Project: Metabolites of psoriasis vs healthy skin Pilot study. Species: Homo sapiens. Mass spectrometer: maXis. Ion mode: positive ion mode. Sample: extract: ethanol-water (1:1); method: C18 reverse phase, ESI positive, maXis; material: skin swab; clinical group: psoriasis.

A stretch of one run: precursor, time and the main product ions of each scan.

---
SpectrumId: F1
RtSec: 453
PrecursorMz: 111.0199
mass: [74.9750, 98.9610, 99.0164, 106.0139, 108.0190]
relInt: [95, 77, 77, 86, 100]

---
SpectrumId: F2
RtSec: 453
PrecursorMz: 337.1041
mass: [83.0860, 123.1160, 145.1232, 167.1042, 169.2051, 193.0493, 201.0072, 251.0608, 295.7061, 296.1131, 299.8673, 302.0366, 321.2732, 337.1060]
relInt: [39, 67, 34, 37, 46, 28, 46, 58, 54, 51, 15, 30, 34, 100]

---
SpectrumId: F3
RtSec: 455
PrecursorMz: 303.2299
mass: [85.0125, 237.2245, 256.1454, 258.0547, 283.2637, 285.2646, 303.2274]
relInt: [25, 24, 23, 11, 26, 12, 100]

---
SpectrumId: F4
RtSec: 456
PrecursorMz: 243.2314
mass: [89.0628, 101.0545, 103.0689, 121.0996, 144.0835, 160.1172, 177.1658, 184.8900, 191.1484, 209.1089, 217.1974]
relInt: [69, 93, 31, 84, 78, 100, 64, 84, 63, 61, 93]

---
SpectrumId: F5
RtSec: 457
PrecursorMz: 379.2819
mass: [96.0851, 157.0978, 189.0023, 275.2443, 275.7227, 302.7490, 318.2768, 360.2670, 361.8233, 362.0994, 373.8904, 377.2991, 379.2866]
relInt: [26, 20, 24, 23, 32, 20, 28, 23, 13, 14, 15, 22, 100]

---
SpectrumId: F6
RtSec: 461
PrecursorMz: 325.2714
mass: [85.0637, 133.0863, 135.1421, 149.1308, 181.1195, 192.1858, 200.7819, 200.8720, 213.9370, 220.8689, 235.2016, 263.2280, 265.9021, 274.7661, 284.0066, 285.0461, 291.0482, 307.2947, 308.2945, 310.3118, 311.3023, 325.2704]
relInt: [12, 11, 6, 13, 9, 9, 1, 12, 11, 7, 10, 10, 6, 3, 12, 7, 6, 9, 4, 9, 15, 100]

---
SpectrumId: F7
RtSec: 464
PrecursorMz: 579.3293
mass: [119.0909, 137.1347, 145.0060, 162.9748, 163.1119, 180.9902, 188.9969, 207.0055, 216.9872, 217.9949, 234.9995, 237.0528, 244.9872, 262.2518, 262.9957, 263.9953, 313.2747, 348.1257, 363.2314, 393.1236, 449.1982, 505.2549, 506.2621, 524.2728, 529.2488, 559.0076, 577.3817, 579.3334]
relInt: [14, 13, 13, 18, 14, 36, 23, 20, 19, 14, 55, 13, 22, 23, 100, 16, 20, 13, 16, 14, 14, 31, 19, 13, 14, 14, 37, 23]

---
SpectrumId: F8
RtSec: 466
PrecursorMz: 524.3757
mass: [87.0444, 117.0926, 121.1061, 133.0898, 164.8224, 166.0908, 183.1370, 188.1151, 210.1160, 211.0999, 233.1968, 254.1458, 265.1668, 319.7645, 322.1827, 322.8539, 342.8760, 387.2422, 399.2657, 420.2782, 421.2344, 438.9426, 440.2472, 444.9438, 495.8893, 500.6640, 520.3409, 521.0086]
relInt: [50, 97, 76, 100, 71, 76, 48, 75, 100, 57, 63, 85, 61, 57, 71, 59, 48, 53, 53, 47, 47, 49, 50, 49, 52, 71, 73, 54]

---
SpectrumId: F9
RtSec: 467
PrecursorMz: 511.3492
mass: [89.0609, 102.0662, 107.0899, 124.0798, 127.1523, 144.0780, 153.0921, 155.0984, 177.1120, 188.1022, 221.1363, 222.1443, 232.1296, 254.1385, 276.1604, 278.2138, 293.1891, 300.1846, 320.1772, 344.2549, 356.2411, 430.9248, 465.2783, 465.3799, 491.3580, 506.0074, 509.3434, 509.3954]
relInt: [54, 51, 54, 47, 88, 84, 57, 54, 46, 58, 100, 48, 48, 48, 46, 50, 53, 47, 46, 46, 50, 54, 64, 49, 54, 54, 67, 53]

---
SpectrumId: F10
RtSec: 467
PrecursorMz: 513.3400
mass: [102.0662, 113.0623, 133.0895, 144.0764, 166.0876, 201.1146, 217.1183, 219.1206, 221.1144, 221.1351, 227.1320, 235.7906, 243.1552, 265.1411, 272.1562, 277.1606, 287.1749, 339.1721, 353.2308, 364.2135, 367.2854, 377.2089, 397.2426, 431.2509, 493.3032, 494.4254, 507.3277, 511.3574]
relInt: [81, 93, 90, 75, 88, 86, 73, 86, 74, 77, 81, 100, 77, 85, 73, 71, 79, 94, 77, 80, 75, 82, 71, 82, 76, 73, 73, 98]

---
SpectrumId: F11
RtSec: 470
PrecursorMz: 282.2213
mass: [134.0973, 165.1263, 165.1672, 170.0182, 189.9272, 194.8324, 243.0094, 243.7940, 248.2529, 276.9189, 282.2215]
relInt: [10, 6, 8, 10, 14, 13, 4, 2, 7, 9, 100]

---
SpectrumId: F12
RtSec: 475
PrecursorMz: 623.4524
mass: [89.0609, 117.0942, 124.0775, 133.0927, 153.0527, 181.1302, 184.0699, 185.0764, 202.9823, 229.2730, 241.2152, 265.1700, 293.2774, 313.1866, 322.2470, 505.7924, 513.3494, 568.6227, 594.4316, 612.2098, 614.9181, 615.4210, 615.4901, 617.4249, 618.4280, 621.4175, 621.4345, 621.8935]
relInt: [41, 44, 41, 47, 49, 43, 51, 45, 52, 49, 42, 45, 45, 43, 47, 43, 42, 41, 44, 45, 45, 42, 45, 100, 42, 67, 45, 43]
